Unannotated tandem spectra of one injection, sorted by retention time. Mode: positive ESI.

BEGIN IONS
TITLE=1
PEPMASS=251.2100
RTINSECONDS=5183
109.0535 3
135.1570 2
137.1536 3
166.1914 5
169.1605 7
175.1580 9
181.2281 2
186.9639 3
189.0717 2
190.1547 3
195.1920 13
206.2161 2
207.2535 5
215.2751 8
223.9886 2
233.2915 100
234.2925 65
END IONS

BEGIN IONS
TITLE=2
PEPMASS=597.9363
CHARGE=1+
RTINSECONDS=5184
341.2805 26
369.3355 13
483.4846 15
495.5350 11
509.7316 17
513.1785 60
537.5587 67
538.3616 57
539.5632 26
540.3605 39
551.5473 12
552.6459 20
553.5646 13
554.8507 44
555.5753 20
556.5229 16
562.6818 20
567.7070 20
573.8263 12
579.6899 90
580.6115 100
581.7302 54
END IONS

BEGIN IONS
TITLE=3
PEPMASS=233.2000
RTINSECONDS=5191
91.0580 2
112.9967 3
120.0768 3
159.1759 6
170.1591 5
173.1214 100
174.0269 15
175.1270 22
177.1237 20
188.1223 4
189.1540 10
190.2366 9
191.1550 6
192.1428 4
193.1159 3
199.1277 6
200.1316 3
205.2584 13
215.2732 47
216.1882 55
218.0924 30
END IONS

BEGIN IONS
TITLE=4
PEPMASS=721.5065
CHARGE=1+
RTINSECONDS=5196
184.0440 38
531.5637 14
575.7363 18
580.6575 33
595.3831 48
597.8450 48
604.0927 24
606.8210 24
636.5758 60
637.4265 17
661.1851 24
662.8909 24
663.7622 17
665.7849 14
676.2384 22
677.5863 20
678.7129 18
686.0868 28
703.1199 72
703.9302 100
704.8655 49
716.1541 22
END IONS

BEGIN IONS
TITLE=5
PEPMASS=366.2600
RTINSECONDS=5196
94.9986 24
101.9815 22
109.1014 28
154.1199 100
202.0096 22
202.8541 22
221.0874 21
268.3016 23
331.9525 22
348.2154 41
END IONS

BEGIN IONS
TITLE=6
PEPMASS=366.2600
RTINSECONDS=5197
132.1068 9
154.1488 26
164.1517 8
208.2655 6
220.1681 6
264.3259 10
271.3235 8
277.3191 8
278.7035 13
282.1423 10
294.3609 15
303.2288 7
305.0146 7
308.3119 22
309.1414 11
321.4005 7
322.3517 9
324.2651 21
336.3653 9
338.3843 21
348.3264 100
349.3270 48
END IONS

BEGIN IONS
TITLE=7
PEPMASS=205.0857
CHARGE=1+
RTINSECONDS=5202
121.1419 24
143.0325 3
145.0992 4
147.0976 16
148.1218 45
149.0820 81
153.9852 2
161.1044 14
163.1865 100
169.1223 12
177.2114 3
187.2323 40
190.2025 5
END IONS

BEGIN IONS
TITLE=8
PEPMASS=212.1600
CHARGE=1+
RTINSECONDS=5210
85.0817 3
93.9073 4
108.1278 15
114.1060 33
122.1206 2
127.0043 7
137.1755 9
139.1797 69
152.0989 100
155.9571 9
169.1189 6
171.0941 3
178.2066 7
END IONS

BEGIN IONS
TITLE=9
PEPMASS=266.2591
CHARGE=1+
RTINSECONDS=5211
95.0655 5
126.1534 13
127.1395 24
141.1331 14
150.1596 8
154.1824 100
155.1220 12
181.0889 52
182.1034 17
191.1869 5
195.1243 63
203.2543 6
210.0598 32
211.1508 7
216.0333 4
220.2561 12
222.2091 5
224.2776 19
250.2875 5
END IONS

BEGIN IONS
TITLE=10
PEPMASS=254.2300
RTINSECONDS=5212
152.1756 20
157.1815 3
169.1133 3
181.2122 29
182.2244 24
195.1949 6
196.2315 69
197.2276 56
198.0500 5
208.2005 2
210.2403 4
236.2978 100
237.2539 44
254.2303 4
END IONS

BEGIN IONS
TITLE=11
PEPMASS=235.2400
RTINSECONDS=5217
118.1438 100
176.2096 2
178.2248 22
193.1601 18
END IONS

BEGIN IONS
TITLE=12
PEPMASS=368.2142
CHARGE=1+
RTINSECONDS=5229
141.0815 17
206.0303 17
223.2654 39
237.9927 19
241.2969 36
256.3116 50
277.9510 28
281.3069 19
283.2668 33
284.3016 50
288.1390 27
306.2100 41
310.2583 100
311.3160 97
325.3497 22
326.3473 77
327.2593 34
END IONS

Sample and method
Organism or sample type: Homo sapiens
Mass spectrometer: LTQ Orbitrap Velos
Run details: time: 0 h; treatment: icMERS-CoV infection; method: lipidomics LC-MS/MS positive mode, HSS T3 column, LTQ Orbitrap Velos; material: primary human airway epithelial cells
Title: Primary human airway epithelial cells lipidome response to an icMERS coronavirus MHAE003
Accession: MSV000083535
